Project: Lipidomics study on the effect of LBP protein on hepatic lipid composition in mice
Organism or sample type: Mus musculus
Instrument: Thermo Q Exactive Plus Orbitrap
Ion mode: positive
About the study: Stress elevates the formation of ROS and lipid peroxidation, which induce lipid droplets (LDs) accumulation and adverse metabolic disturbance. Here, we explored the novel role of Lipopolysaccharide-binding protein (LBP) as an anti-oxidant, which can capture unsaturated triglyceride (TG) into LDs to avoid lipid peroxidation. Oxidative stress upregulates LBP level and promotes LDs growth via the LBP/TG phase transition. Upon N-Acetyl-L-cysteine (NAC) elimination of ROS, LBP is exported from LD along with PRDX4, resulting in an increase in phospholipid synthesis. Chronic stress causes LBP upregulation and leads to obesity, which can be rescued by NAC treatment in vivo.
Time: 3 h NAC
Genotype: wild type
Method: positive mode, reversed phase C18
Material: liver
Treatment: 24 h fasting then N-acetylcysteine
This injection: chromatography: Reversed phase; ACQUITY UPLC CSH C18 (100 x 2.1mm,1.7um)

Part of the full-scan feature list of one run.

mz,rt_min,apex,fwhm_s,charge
883.531,7.18,1.5e6,7,1
802.534,7.21,1.1e7,7,1
798.563,7.21,3.4e6,8,1
818.507,7.21,1.5e6,7,1
462.146,7.21,1.0e6,10,1
836.520,7.23,1.3e7,7,1
766.537,7.23,2.4e6,8,1
842.587,7.23,1.4e6,16,1
678.505,7.23,1.2e6,7,1
752.521,7.23,9.3e5,8,1
392.330,7.23,8.3e5,5,-
876.549,7.25,8.5e6,7,1
826.534,7.25,7.7e6,11,1
892.523,7.25,1.2e6,7,1
842.507,7.25,1.1e6,11,1
213.638,7.25,1.0e6,7,-
790.557,7.27,1.3e7,7,1
339.288,7.27,6.1e6,8,1
337.273,7.27,5.3e6,7,1
773.529,7.27,4.4e6,7,1
795.512,7.27,1.4e6,7,-
201.135,7.27,1.2e6,8,-
818.587,7.27,1.1e6,8,1
701.558,7.32,1.3e7,7,1
762.505,7.32,4.0e6,8,1
723.540,7.32,1.4e6,8,1
557.455,7.34,7.5e6,7,1
880.583,7.34,2.5e6,7,1
602.513,7.34,1.6e6,16,1
890.590,7.34,1.3e6,6,1
301.215,7.34,9.3e5,5,-
579.438,7.34,8.6e5,9,1
534.484,7.34,8.5e5,5,-
571.434,7.34,7.6e5,12,1
658.576,7.37,2.0e6,7,1
858.570,7.37,1.1e6,12,-
644.561,7.37,1.0e6,5,-
776.518,7.41,4.0e6,5,1
728.521,7.41,1.9e6,9,1
736.490,7.43,4.4e6,8,1
636.520,7.43,1.2e6,6,1
900.798,7.43,1.0e6,15,1
608.488,7.43,9.2e5,16,1
786.598,7.43,8.5e5,32,-
812.542,7.45,1.1e7,5,1
808.510,7.45,9.5e6,28,1
623.502,7.45,5.0e6,6,1
881.512,7.45,4.6e6,8,1
704.521,7.45,2.8e6,12,1
795.514,7.45,2.3e6,5,1
809.544,7.45,2.2e6,8,1
759.569,7.45,1.4e6,5,1
383.329,7.45,1.2e6,9,1
497.342,7.45,9.7e5,11,-
889.630,7.47,5.1e6,8,1
768.550,7.47,4.8e6,8,1
1138.752,7.47,3.5e6,5,1
1735.080,7.47,2.5e6,6,1
905.589,7.47,2.0e6,13,1
313.273,7.47,1.4e6,8,-
902.814,7.47,1.3e6,95,1
1720.060,7.47,1.2e6,6,-
219.136,7.47,1.1e6,8,-
837.572,7.47,1.0e6,5,-
617.514,7.47,8.7e5,5,-
738.506,7.50,8.9e6,6,1
850.595,7.50,2.6e6,13,1
698.498,7.50,2.0e6,6,1
1689.090,7.50,1.9e6,5,1
301.222,7.50,1.2e6,18,-
207.638,7.51,7.1e6,8,2
1660.127,7.51,5.2e6,5,1
207.645,7.51,4.3e6,9,2
207.889,7.51,3.7e6,8,-
207.896,7.51,2.2e6,8,-
874.606,7.51,1.7e6,8,-
1252.870,7.51,1.4e6,5,-
868.522,7.51,1.4e6,8,1
393.338,7.51,1.2e6,8,-
888.621,7.51,8.8e5,10,-
842.589,7.54,1.5e6,11,1
823.553,7.54,1.0e6,5,-
840.572,7.56,4.2e6,6,1
838.559,7.56,3.6e6,5,1
649.519,7.56,2.0e6,5,-
1592.066,7.56,2.0e6,5,1
930.605,7.56,1.3e6,7,-
907.528,7.56,1.2e6,10,1
621.487,7.56,1.0e6,6,-
387.288,7.56,1.0e6,10,-
858.480,7.56,8.5e5,8,-
885.546,7.58,8.8e6,7,1
802.534,7.58,4.9e6,13,-
1610.111,7.58,2.8e6,7,1
1647.043,7.58,9.1e5,6,1
920.563,7.58,8.6e5,6,-
816.572,7.58,7.6e5,5,-
742.537,7.60,4.4e6,9,1
626.478,7.60,3.9e6,6,1
1560.095,7.60,2.1e6,7,1
1511.082,7.60,1.3e6,5,-
1634.114,7.60,1.2e6,6,1
1584.098,7.60,1.1e6,12,1
1639.073,7.60,8.4e5,9,-
826.594,7.62,4.1e6,12,1
594.485,7.62,2.7e6,7,1
798.562,7.62,2.0e6,6,1
201.135,7.62,2.0e6,6,-
727.574,7.62,1.6e6,7,-
1534.081,7.62,1.3e6,5,1
728.578,7.62,1.2e6,6,-
429.372,7.62,1.2e6,27,-
201.141,7.62,1.1e6,7,-
201.386,7.62,1.0e6,6,-
1597.030,7.62,1.0e6,5,1
835.530,7.64,1.5e7,6,1
856.583,7.64,9.1e6,15,1
826.534,7.64,4.7e6,7,1
857.513,7.64,1.8e6,6,1
591.499,7.64,1.2e6,7,-
891.649,7.64,1.1e6,9,-
668.545,7.64,9.9e5,22,-
790.573,7.64,9.0e5,5,-
848.583,7.64,8.5e5,9,-
1566.057,7.64,8.3e5,7,-
752.519,7.66,7.0e6,7,1
896.627,7.66,9.1e5,5,-
704.522,7.68,1.8e6,10,1
892.603,7.68,1.1e6,5,-
814.532,7.70,5.3e6,6,1
800.578,7.70,1.9e6,8,1
1209.799,7.70,1.2e6,5,-
678.566,7.70,8.5e5,5,1
622.467,7.70,7.9e5,9,-
650.534,7.72,1.5e6,6,1
906.603,7.72,1.1e6,6,-
652.550,7.72,7.6e5,5,-
601.518,7.74,1.1e7,7,1
861.546,7.74,5.6e6,7,1
771.515,7.74,2.3e6,6,1
711.540,7.74,2.0e6,5,-
712.491,7.74,1.9e6,6,1
883.528,7.74,1.0e6,5,-
778.534,7.76,1.1e7,6,1
1512.097,7.76,3.6e6,5,1
794.508,7.76,1.1e6,16,-
1641.090,7.76,8.4e5,11,-
445.367,7.76,7.8e5,6,-
784.511,7.78,6.1e6,23,1
721.584,7.78,4.5e6,6,1
858.590,7.78,1.6e6,7,-
552.461,7.78,1.4e6,11,-
834.526,7.78,9.8e5,21,-
1636.126,7.78,8.9e5,5,-
767.544,7.78,7.9e5,18,-
828.549,7.80,1.3e7,13,1
1562.112,7.80,8.5e6,10,1
201.645,7.80,6.7e6,6,-
201.895,7.80,3.2e6,6,-
1210.808,7.80,2.0e6,6,1
844.523,7.80,1.6e6,13,-
802.594,7.80,1.3e6,13,-
269.225,7.80,1.2e6,9,-
202.146,7.80,8.0e5,11,-
1612.128,7.82,1.3e7,6,1
1586.112,7.82,1.1e7,6,1
201.639,7.82,9.2e6,7,2
1594.081,7.82,6.7e6,6,1
201.889,7.82,4.5e6,7,-
1576.037,7.82,1.6e6,5,-
647.503,7.82,1.6e6,7,-
784.556,7.82,1.1e6,5,-
692.522,7.82,9.8e5,6,-
283.205,7.82,9.0e5,11,-
1568.065,7.84,2.9e6,9,1
766.536,7.84,1.5e6,10,-
1536.098,7.86,5.9e6,6,1
814.559,7.86,4.2e6,6,1
1560.099,7.86,3.3e6,7,1
1544.065,7.86,3.0e6,10,1
585.450,7.86,1.4e6,6,-
785.587,7.86,1.2e6,6,-
571.434,7.86,1.2e6,12,-
845.526,7.86,7.7e5,12,-
802.535,7.88,8.4e6,10,1
842.589,7.88,5.1e6,6,1
1518.049,7.88,2.6e6,6,1
603.481,7.88,2.0e6,6,-
1494.050,7.88,1.3e6,4,1
597.488,7.88,1.3e6,5,-
628.493,7.88,1.1e6,6,-
650.535,7.88,1.0e6,12,-
1526.023,7.88,9.9e5,5,-
825.563,7.88,9.9e5,4,-
389.304,7.91,1.1e6,5,-
1543.053,7.91,8.1e5,6,-
747.516,7.93,7.4e6,6,1
850.595,7.93,1.3e6,14,-
769.497,7.93,1.2e6,5,-
621.488,7.93,9.1e5,5,-
726.530,7.95,1.3e7,5,1
681.472,7.95,4.0e6,5,1
688.491,7.95,3.7e6,6,1
614.478,7.95,1.1e6,5,-
718.538,7.96,2.7e6,12,1
584.561,7.96,1.6e6,9,-
900.799,7.96,7.6e5,6,-
1588.130,7.98,4.7e6,6,1
820.523,7.98,2.1e6,13,-
760.512,7.98,1.7e6,14,1
1529.075,7.98,1.6e6,6,1
313.273,7.98,8.1e5,21,-
719.570,8.00,7.8e6,7,1
1538.113,8.00,6.7e6,7,1
301.224,8.00,4.4e6,10,-
783.639,8.00,4.1e6,5,-
782.174,8.00,1.7e6,6,-
783.462,8.00,1.4e6,5,-
790.561,8.02,8.3e6,7,1
856.584,8.02,7.2e6,7,1
1550.113,8.02,6.3e6,6,1
826.596,8.02,4.3e6,12,-
1532.069,8.02,3.5e6,5,1
783.502,8.02,2.9e6,7,-
734.577,8.02,2.1e6,6,1
1655.111,8.02,1.8e6,4,1
773.531,8.02,1.7e6,7,1
822.526,8.02,1.6e6,13,-
783.679,8.02,1.5e6,5,-
541.460,8.02,1.4e6,7,1
1576.115,8.02,1.4e6,5,-
1571.083,8.02,1.3e6,12,1
1555.088,8.02,1.3e6,6,1
786.519,8.02,9.4e5,23,-
838.537,8.02,9.0e5,8,-
613.519,8.04,1.1e7,7,1
873.546,8.04,6.8e6,7,1
810.599,8.04,1.7e6,10,1
523.450,8.04,1.2e6,11,1
844.588,8.04,7.5e5,16,-
602.477,8.06,4.8e6,7,1
824.578,8.06,1.7e6,7,-
652.493,8.08,7.6e6,5,1
1238.841,8.08,4.9e6,5,1
827.598,8.08,2.2e6,10,1
821.527,8.08,1.3e6,12,-
1216.769,8.08,1.1e6,5,-
1496.066,8.08,1.1e6,6,1
573.486,8.08,1.1e6,4,-
872.566,8.08,9.8e5,7,-
678.509,8.10,5.5e6,5,1
814.535,8.10,2.9e6,7,1
775.547,8.10,2.3e6,7,-
854.566,8.10,1.6e6,7,1
698.535,8.10,1.2e6,6,-
1548.091,8.10,1.1e6,7,-
760.576,8.10,8.7e5,5,-
736.490,8.10,8.4e5,7,-
816.588,8.12,5.5e6,6,1
339.289,8.12,5.0e6,6,1
882.599,8.12,4.8e6,6,1
792.576,8.12,4.6e6,5,1
740.558,8.12,3.5e6,6,1
786.500,8.12,2.1e6,7,1
623.503,8.12,1.8e6,7,1
1528.033,8.12,1.6e6,4,1
835.592,8.12,1.5e6,9,-
662.450,8.12,1.5e6,5,-
663.453,8.12,1.2e6,10,1
816.547,8.14,1.8e6,5,-
1503.022,8.14,1.2e6,5,-
916.587,8.14,1.1e6,6,-
776.521,8.17,1.2e7,7,1
597.487,8.17,8.3e5,6,-
790.532,8.19,5.9e6,8,1
1024.679,8.19,1.2e6,5,-
1495.053,8.19,1.2e6,5,-
641.510,8.19,1.0e6,9,-
874.783,8.19,8.4e5,11,1
800.586,8.19,8.3e5,7,-
750.561,8.19,8.2e5,5,-
627.535,8.19,8.0e5,10,-
1512.098,8.21,8.7e6,4,1
578.477,8.21,6.3e6,5,1
1500.098,8.21,5.0e6,5,1
767.533,8.21,3.6e6,10,-
1538.114,8.21,2.8e6,6,1
866.572,8.21,2.8e6,5,-
858.598,8.21,2.3e6,8,1
589.519,8.21,2.2e6,5,1
810.525,8.21,1.9e6,21,1
1522.075,8.21,1.4e6,6,1
570.546,8.21,9.0e5,5,-
274.273,8.21,9.0e5,23,-
823.602,8.21,7.9e5,9,-
766.572,8.23,2.4e6,5,-
812.540,8.23,1.4e6,11,-
1562.113,8.25,1.2e7,5,1
1550.113,8.25,1.0e7,6,1
1570.080,8.25,4.6e6,5,1
926.574,8.27,1.5e7,8,1
301.223,8.29,9.8e6,7,-
403.278,8.29,3.1e6,7,-
202.392,8.29,1.7e6,7,-
403.027,8.31,2.6e6,7,2
1732.133,8.31,2.3e6,5,-
806.963,8.31,3.6e6,6,-
806.152,8.32,6.6e6,9,1
651.536,8.32,2.8e6,7,-
928.585,8.33,8.9e6,8,1
807.007,8.33,3.7e6,7,-
1520.069,8.33,2.8e6,7,1
1590.140,8.33,2.3e6,8,-
403.292,8.34,1.7e6,2,-
1546.083,8.34,1.0e7,4,1
772.573,8.34,3.6e6,14,-
807.709,8.34,2.9e6,3,-
604.494,8.35,2.6e6,3,-
772.526,8.36,3.9e6,4,-
1576.128,8.36,2.2e6,14,-
716.512,8.36,2.1e6,3,-
1702.124,8.36,3.9e6,4,1
726.506,8.36,3.5e6,3,1
771.573,8.37,8.9e6,14,-
301.231,8.37,7.0e6,6,-
1406.139,8.37,4.2e6,3,1
1535.150,8.40,8.4e6,6,1
952.590,8.40,3.0e6,8,-
208.142,8.42,1.3e7,6,2
208.149,8.42,8.5e6,6,2
208.393,8.42,6.9e6,6,-
1512.092,8.42,4.8e6,6,1
208.400,8.42,4.2e6,8,-
833.680,8.42,4.0e6,9,-
776.577,8.42,2.7e6,5,-
781.556,8.42,2.5e6,14,-
1602.139,8.42,2.0e6,9,-
864.623,8.42,1.8e6,11,-
850.604,8.42,1.7e6,9,-
725.555,8.44,1.4e7,7,1
628.493,8.44,8.0e6,5,1
369.351,8.44,4.2e6,9,1
728.519,8.44,3.1e6,9,1
870.540,8.44,2.4e6,8,-
578.476,8.44,1.3e6,8,-
795.569,8.46,5.0e6,11,-
584.560,8.46,5.0e6,8,-
862.620,8.46,4.4e6,5,-
844.522,8.46,4.3e6,9,1
585.563,8.46,3.9e6,5,-
752.522,8.48,6.3e6,8,1
301.229,8.48,6.1e6,4,-
738.504,8.48,1.1e6,8,-
922.578,8.50,1.2e7,7,1
648.519,8.50,6.9e6,7,1
1598.113,8.50,4.9e6,4,1
1624.129,8.50,2.8e6,4,-
520.508,8.50,2.4e6,12,-
676.551,8.50,2.2e6,4,-
704.526,8.52,1.3e7,6,1
738.646,8.52,1.3e7,5,1
814.534,8.52,5.9e6,4,1
1626.138,8.52,2.1e6,5,-
876.795,8.52,1.3e6,6,-
898.784,8.52,1.1e6,4,-
536.164,8.54,1.5e7,5,1
1538.113,8.54,5.0e6,9,1
630.509,8.54,5.0e6,4,-
754.534,8.54,4.4e6,4,-
577.518,8.54,4.3e6,4,-
766.572,8.54,3.2e6,4,-
796.581,8.54,3.0e6,8,-
874.784,8.54,1.8e6,8,1
790.535,8.54,1.7e6,12,-
812.541,8.54,1.3e6,4,-
1588.128,8.55,7.7e6,7,1
804.551,8.55,6.3e6,5,1
702.506,8.55,5.2e6,4,-
664.491,8.55,3.0e6,4,-
1574.112,8.55,2.5e6,4,1
651.534,8.55,2.5e6,4,-
1570.079,8.55,2.2e6,4,-
1514.114,8.57,8.1e6,4,1
341.304,8.57,3.4e6,6,-
226.150,8.57,2.1e6,5,-
932.620,8.59,4.4e6,4,-
226.144,8.59,3.4e6,8,-
226.401,8.59,1.6e6,6,-
226.395,8.59,1.6e6,5,-
783.461,8.61,3.8e6,10,-
818.566,8.61,1.6e6,9,-
391.027,8.63,2.1e6,6,-
865.642,8.67,2.6e6,7,-
604.493,8.69,8.7e6,6,1
301.226,8.71,9.0e6,10,-
748.527,8.71,3.3e6,4,-
1614.146,8.71,1.8e6,5,-
202.142,8.73,1.3e7,5,-
680.524,8.73,1.2e7,6,-
836.542,8.73,1.2e7,9,-
